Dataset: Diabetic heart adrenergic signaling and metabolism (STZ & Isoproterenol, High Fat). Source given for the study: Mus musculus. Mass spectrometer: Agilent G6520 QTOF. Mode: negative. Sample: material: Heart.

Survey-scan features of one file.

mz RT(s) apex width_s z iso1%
435.285 1046 1.9e3 27 - -
327.021 1050 1.9e3 20 - -
581.368 1052 2.0e3 77 - -
461.273 1054 5.6e3 268 - -
463.274 1055 2.9e3 220 - -
268.903 1058 2.1e3 253 1 20
435.285 1060 1.7e3 23 - -
194.909 1063 3.2e3 26 - -
174.959 1068 1.8e3 24 - -
433.298 1078 8.5e3 300 - -
450.313 1078 1.6e3 93 - -
462.274 1083 1.7e3 106 - -
407.282 1085 8.6e3 223 1 29
435.288 1085 1.9e3 8 - -
476.334 1088 1.6e3 67 - -
173.959 1089 2.3e3 216 - -
288.911 1091 8.0e3 261 - -
209.936 1091 1.6e3 106 - -
435.285 1100 1.9e3 37 - -
233.926 1103 6.7e3 248 - -
310.904 1103 3.5e3 171 - -
258.923 1105 4.3e3 236 - -
196.905 1105 2.4e3 47 - -
172.959 1106 1.6e4 324 - -
234.924 1106 5.9e3 310 - -
210.933 1106 5.3e3 354 - -
366.889 1107 1.9e3 187 - -
174.958 1109 2.0e3 45 - -
312.907 1109 1.8e3 75 - -
136.938 1110 4.1e3 247 - -
327.022 1111 1.7e3 50 - -
214.916 1112 3.5e3 203 - -
208.936 1112 1.2e4 268 - -
292.893 1113 6.0e3 196 - -
364.891 1114 3.7e3 171 1 24
275.221 1114 2.7e3 156 - -
286.914 1117 1.7e4 258 - -
154.949 1118 9.9e3 268 - -
287.914 1118 2.9e3 200 - -
232.926 1119 4.0e4 261 - -
194.911 1120 3.4e3 59 - -
336.900 1120 2.7e3 77 - -
247.048 1120 2.1e3 5 - -
462.277 1121 1.7e3 4 - -
461.281 1125 5.0e3 14 - -
408.294 1125 2.0e3 11 - -
463.285 1126 2.2e3 10 - -
139.009 1126 2.1e3 9 - -
73.041 1126 1.8e3 6 - -
503.288 1126 1.7e3 10 - -
175.057 1127 8.5e3 7 - -
207.084 1127 3.0e3 5 - -
237.001 1128 1.1e4 10 1 13
71.025 1128 8.9e3 10 1 6
314.979 1128 7.0e3 10 1 26
313.983 1128 1.9e3 7 - -
133.027 1129 1.3e5 9 1 5
115.016 1129 4.2e4 9 1 5
137.040 1129 2.7e4 9 - -
275.037 1129 4.8e3 6 - -
198.969 1129 3.0e3 4 - -
241.016 1129 2.6e3 8 - -
489.291 1129 2.4e3 10 - -
134.907 1129 2.1e3 7 - -
336.913 1129 2.0e3 8 - -
279.049 1129 2.0e3 5 - -
712.144 1130 7.1e3 11 1 28
433.298 1130 6.8e3 167 - -
74.036 1130 2.4e3 9 - -
447.286 1130 1.7e3 10 - -
434.310 1131 2.1e3 10 - -
407.291 1132 7.2e3 12 - -
696.149 1132 3.7e3 12 1 28
287.918 1135 2.2e3 5 - -
408.284 1135 1.8e3 22 1 38
698.125 1136 4.2e3 10 1 38
678.102 1136 1.9e3 12 1 24
154.951 1138 9.8e3 4 - -
407.282 1138 6.8e3 156 - -
288.914 1138 6.7e3 12 - -
233.928 1138 5.8e3 9 - -
207.073 1138 3.1e3 4 - -
489.281 1138 2.7e3 163 - -
198.958 1138 2.1e3 12 - -
434.299 1138 2.1e3 159 - -
287.915 1140 2.2e3 17 - -
174.959 1140 1.8e3 11 - -
435.285 1142 1.8e3 80 - -
229.013 1143 4.2e4 8 1 6
96.971 1143 1.1e4 14 - -
192.990 1143 3.3e3 9 - -
270.966 1143 3.0e3 7 - -
306.992 1143 2.6e3 8 - -
459.033 1143 2.0e3 7 - -
171.008 1144 6.4e4 9 1 4
384.969 1144 5.5e3 8 1 21
401.027 1144 4.0e3 7 - -
78.961 1144 2.5e3 10 - -
462.947 1144 1.9e3 9 - -
326.963 1145 1.2e4 8 1 18
138.980 1145 6.9e3 12 - -
343.022 1145 4.1e3 6 - -
248.983 1145 3.2e3 11 - -
386.935 1145 2.8e3 8 - -
212.962 1146 3.1e3 9 - -
431.037 1146 3.0e3 7 - -
404.941 1146 2.5e3 7 - -
265.043 1147 1.1e4 9 - -
461.048 1147 1.6e3 8 - -
259.024 1148 6.0e4 10 1 8
519.052 1148 2.5e3 9 - -
275.221 1148 2.3e3 158 - -
414.978 1148 2.0e3 10 1 19
822.100 1148 1.7e3 14 1 42
207.016 1149 3.4e3 13 - -
549.063 1149 3.1e3 8 1 18
316.983 1149 2.5e3 13 - -
263.006 1149 2.0e3 25 - -
337.000 1149 1.7e3 11 - -
784.150 1150 1.3e5 11 1 32
289.034 1150 6.0e4 11 1 9
806.124 1150 1.7e4 13 1 34
391.573 1150 6.0e3 10 2 37
822.105 1150 2.0e3 12 1 36
792.135 1150 1.9e3 12 1 38
199.000 1151 2.7e3 12 - -
346.994 1151 2.4e3 13 - -
247.044 1152 2.2e3 30 - -
288.912 1154 5.6e3 13 - -
664.118 1156 1.4e4 10 1 25
686.101 1156 1.7e3 9 1 31
194.910 1159 5.6e3 98 - -
118.944 1160 4.9e3 10 - -
252.917 1160 2.0e3 6 - -
263.009 1160 2.0e3 6 - -
176.899 1160 1.9e3 8 - -
196.906 1166 2.3e3 35 - -
270.938 1168 2.9e3 7 - -
198.956 1169 4.9e3 13 - -
366.919 1169 3.8e3 7 - -
455.099 1169 2.3e3 12 - -
289.942 1169 1.6e3 8 - -
449.292 1171 2.2e3 167 - -
408.283 1171 2.0e3 137 - -
247.043 1177 2.0e3 25 1 23
268.903 1177 1.9e3 81 - -
325.023 1178 2.1e3 80 - -
404.016 1183 4.5e3 10 1 20
346.057 1184 1.3e5 10 1 13
361.076 1184 2.3e4 10 - -
424.035 1184 3.1e3 10 - -
693.119 1184 3.0e3 7 1 26
360.075 1184 3.0e3 9 - -
134.048 1184 1.9e3 11 - -
368.039 1185 6.6e3 11 1 21
447.277 1187 1.9e3 161 - -
487.284 1193 3.9e3 158 1 41
209.936 1195 1.6e3 159 - -
293.892 1196 1.9e3 127 - -
286.913 1197 1.9e4 162 1 19
208.936 1197 1.2e4 171 - -
121.031 1201 2.2e3 9 - -
165.021 1201 2.0e3 10 - -
247.045 1203 1.8e3 28 - -
489.277 1205 2.3e3 9 - -
214.916 1206 3.4e3 160 - -
174.957 1212 2.6e3 154 - -
294.890 1215 1.7e3 62 - -
234.924 1218 6.4e3 162 - -
503.278 1223 1.7e3 190 - -
232.926 1227 4.6e4 162 - -
233.926 1227 8.2e3 153 - -
116.961 1229 1.6e3 24 - -
210.933 1231 6.0e3 163 - -
288.911 1233 9.3e3 133 - -
364.891 1233 4.5e3 148 - -
247.043 1242 2.0e3 26 - -
384.034 1244 9.7e3 11 1 15
440.029 1244 2.1e3 11 1 28
362.052 1245 9.0e4 11 1 13
420.011 1245 3.0e3 11 1 23
196.905 1250 3.3e3 143 - -
176.897 1251 3.2e3 11 - -
195.906 1251 2.9e3 20 - -
273.884 1251 2.3e3 25 - -
136.893 1251 1.9e3 13 - -
116.959 1251 1.8e3 12 - -
176.899 1252 2.9e3 26 - -
274.883 1252 2.7e3 69 - -
116.930 1252 2.7e3 26 1 16
194.908 1253 1.4e4 23 - -
272.885 1253 8.7e3 25 - -
134.896 1253 4.7e3 19 - -
350.862 1254 2.1e3 26 - -
366.890 1272 2.4e3 100 - -
292.893 1274 7.3e3 151 - -
310.903 1277 4.7e3 151 - -
268.903 1277 1.6e3 50 - -
311.907 1285 1.7e3 35 - -
370.870 1289 1.6e3 138 - -
275.019 1296 7.3e4 11 1 8
297.001 1296 1.2e4 11 1 8
316.974 1296 1.7e3 10 - -
551.043 1297 1.9e3 8 - -
177.041 1297 1.7e3 13 - -
263.008 1298 2.1e3 42 1 15
312.972 1298 1.8e3 14 - -
194.913 1304 4.9e3 9 - -
366.891 1306 2.1e3 29 - -
173.004 1314 6.3e3 14 - -
377.995 1314 2.9e3 16 - -
301.015 1315 6.2e3 17 - -
129.021 1315 5.1e3 17 - -
191.021 1316 1.5e5 17 - -
294.995 1316 3.0e4 16 1 14
373.974 1316 9.2e3 17 - -
193.026 1316 2.9e3 16 - -
147.031 1316 2.3e3 18 - -
85.031 1316 1.7e3 14 - -
197.041 1317 2.9e4 17 - -
411.079 1317 6.6e3 16 1 21
451.951 1317 2.0e3 19 - -
410.085 1317 1.7e3 19 - -
742.069 1318 7.3e4 12 1 28
293.998 1318 7.3e3 17 - -
663.984 1318 2.7e3 11 1 19
134.041 1318 1.7e3 16 - -
620.021 1319 5.0e4 12 1 19
192.025 1319 1.1e4 17 - -
116.027 1319 6.4e3 17 - -
374.972 1319 5.4e3 17 1 16
309.508 1319 3.9e3 14 2 22
642.003 1319 3.6e3 12 1 19
300.018 1319 2.0e3 17 - -
194.927 1319 1.9e3 9 - -
780.021 1319 1.8e3 12 - -
764.050 1320 1.6e4 13 1 33
371.976 1320 1.1e4 18 - -
450.950 1320 7.3e3 20 - -
449.952 1320 1.9e3 17 - -
372.973 1321 4.5e4 18 - -
111.010 1321 3.0e4 17 1 7
378.992 1321 8.6e3 18 - -
425.094 1321 2.1e3 17 1 28
87.010 1322 1.8e3 15 - -
184.986 1327 4.0e3 8 - -
196.906 1332 2.5e3 376 - -
194.913 1333 3.8e3 11 - -
196.977 1334 2.3e3 4 - -
366.889 1335 2.2e3 31 - -
233.925 1336 6.1e3 42 - -
364.890 1337 3.9e3 37 - -
294.889 1338 1.7e3 54 - -
116.962 1339 2.2e3 82 - -
232.926 1340 3.9e4 343 - -
288.911 1343 7.0e3 167 - -
286.913 1344 1.4e4 166 - -
293.893 1351 1.6e3 274 - -
287.914 1352 2.8e3 34 - -
292.893 1355 6.8e3 297 - -
214.915 1355 3.2e3 165 - -
310.904 1356 4.0e3 293 - -
194.914 1362 3.4e3 10 - -
234.923 1365 6.6e3 47 - -
402.912 1365 2.1e3 11 1 15
322.931 1366 1.2e4 10 1 16
478.885 1366 2.8e3 12 1 27
166.976 1367 1.5e4 10 1 3
78.960 1367 8.6e3 10 - -
244.954 1367 6.6e3 10 1 13
148.965 1367 5.1e3 10 - -
156.941 1367 5.0e3 10 - -
226.943 1367 4.4e3 10 - -
400.908 1368 6.0e3 12 1 22
194.918 1369 3.0e3 8 - -
174.957 1369 2.9e3 328 - -
287.913 1381 2.5e3 48 - -
366.891 1386 1.8e3 66 - -
274.883 1387 2.5e3 269 - -
440.874 1391 1.8e3 87 - -
330.920 1391 1.7e3 29 - -
311.908 1396 1.7e3 199 - -
194.921 1400 2.5e3 6 - -
194.909 1409 4.5e3 9 - -
259.923 1411 1.9e3 116 - -
398.864 1411 1.8e3 64 - -
426.024 1412 1.1e5 10 1 13
448.005 1412 1.2e4 11 1 16
504.000 1412 3.6e3 11 - -
194.914 1415 4.2e3 9 - -
122.969 1420 2.3e3 110 - -
395.870 1420 1.7e3 65 - -
155.948 1421 2.4e3 217 - -
338.990 1424 2.7e4 11 1 9
345.010 1424 5.9e3 12 - -
360.972 1424 5.2e3 12 1 9
116.961 1428 2.2e3 78 - -
314.907 1442 1.6e3 121 - -
966.000 1448 2.1e3 525 - -
259.923 1452 1.9e3 23 - -
194.921 1459 2.8e3 7 - -
330.920 1462 1.7e3 98 - -
314.907 1463 1.6e3 87 - -
980.016 1465 9.7e4 503 - -
116.962 1471 2.3e3 48 - -
366.889 1471 1.7e3 66 - -
338.898 1473 1.9e3 198 - -
330.918 1480 1.7e3 8 - -
387.551 1481 1.9e3 19 2 45
744.084 1485 2.2e3 19 - -
387.555 1486 2.1e3 15 - -
776.110 1487 2.5e3 21 1 30
464.000 1488 8.6e3 14 1 16
442.019 1489 6.5e4 14 1 13
519.996 1490 2.7e3 12 1 15
395.869 1490 2.1e3 131 - -
116.958 1490 1.8e3 13 - -
350.862 1492 1.6e3 145 1 27
396.867 1496 6.5e3 201 1 34
194.912 1496 4.9e3 14 - -
134.048 1496 2.4e3 12 - -
808.118 1497 1.1e5 12 1 28
403.557 1497 5.3e4 13 2 32
414.549 1497 6.0e3 12 2 30
474.844 1497 3.8e3 32 - -
534.811 1497 3.0e3 28 1 48
852.082 1497 3.0e3 13 1 27
456.833 1497 2.3e3 33 - -
846.070 1497 2.1e3 13 1 33
830.099 1498 1.5e4 14 1 33
263.006 1498 8.7e3 27 - -
832.085 1498 3.5e3 14 1 37
433.541 1498 3.3e3 14 1 28
472.529 1498 1.8e3 11 - -
272.885 1499 4.2e3 258 - -
412.827 1499 1.8e3 27 - -
352.859 1499 1.9e3 181 1 32
370.870 1501 1.7e3 158 - -
194.923 1510 3.0e3 8 - -
172.959 1511 2.8e4 488 - -
116.963 1513 2.2e3 10 - -
335.903 1514 2.5e3 264 - -
521.984 1517 2.6e3 60 - -
527.970 1522 1.6e3 24 - -
505.990 1526 6.1e3 29 - -
198.956 1526 2.6e3 207 - -
330.920 1529 1.8e3 99 - -
116.964 1531 2.2e3 17 - -
382.538 1533 2.0e3 12 - -
744.084 1534 1.8e4 11 1 27
371.540 1535 1.0e4 12 2 29
766.073 1535 4.2e3 12 1 26
136.938 1546 6.2e3 469 - -
709.943 1548 1.9e3 682 - -
257.926 1551 2.8e3 244 - -
154.949 1552 1.8e4 490 - -
287.911 1553 2.3e3 10 - -
366.890 1555 1.9e3 100 - -
311.909 1555 1.7e3 70 - -
258.923 1556 1.0e4 544 - -
314.907 1561 1.7e3 31 - -
259.923 1562 2.1e3 165 - -
155.949 1563 2.3e3 94 - -
312.909 1564 3.9e3 265 - -
338.898 1564 1.9e3 64 - -
257.926 1565 2.6e3 32 - -
336.900 1567 9.6e3 266 - -
440.874 1570 1.8e3 175 - -
352.858 1570 1.7e3 29 - -
260.921 1570 1.6e3 31 - -
173.959 1571 3.5e3 379 - -
337.900 1571 2.9e3 221 - -
194.914 1581 3.3e3 9 - -
432.265 1588 2.7e3 17 - -
501.275 1588 2.1e3 7 - -
446.278 1588 1.7e3 13 - -
473.285 1589 2.2e3 58 - -
208.936 1591 1.1e4 200 - -
515.286 1591 1.9e3 46 - -
618.348 1591 1.8e3 23 - -
662.363 1591 1.8e3 18 - -
691.367 1591 1.7e3 15 - -
644.353 1591 1.6e3 7 - -
475.302 1592 2.0e3 40 - -
671.344 1592 1.8e3 10 - -
683.356 1592 1.8e3 22 - -
689.359 1592 1.7e3 10 1 60
635.360 1593 2.6e3 38 1 60
416.272 1593 2.5e3 53 - -
663.360 1593 2.2e3 26 - -
619.347 1593 1.7e3 25 - -
607.382 1594 3.4e3 24 - -
665.347 1594 2.0e3 27 - -
476.323 1594 1.9e3 7 - -
657.345 1594 1.6e3 21 - -
592.334 1594 1.6e3 31 - -
661.370 1595 2.6e3 20 - -
697.355 1595 2.6e3 18 1 62
503.281 1595 2.6e3 45 - -
645.358 1595 2.0e3 20 - -
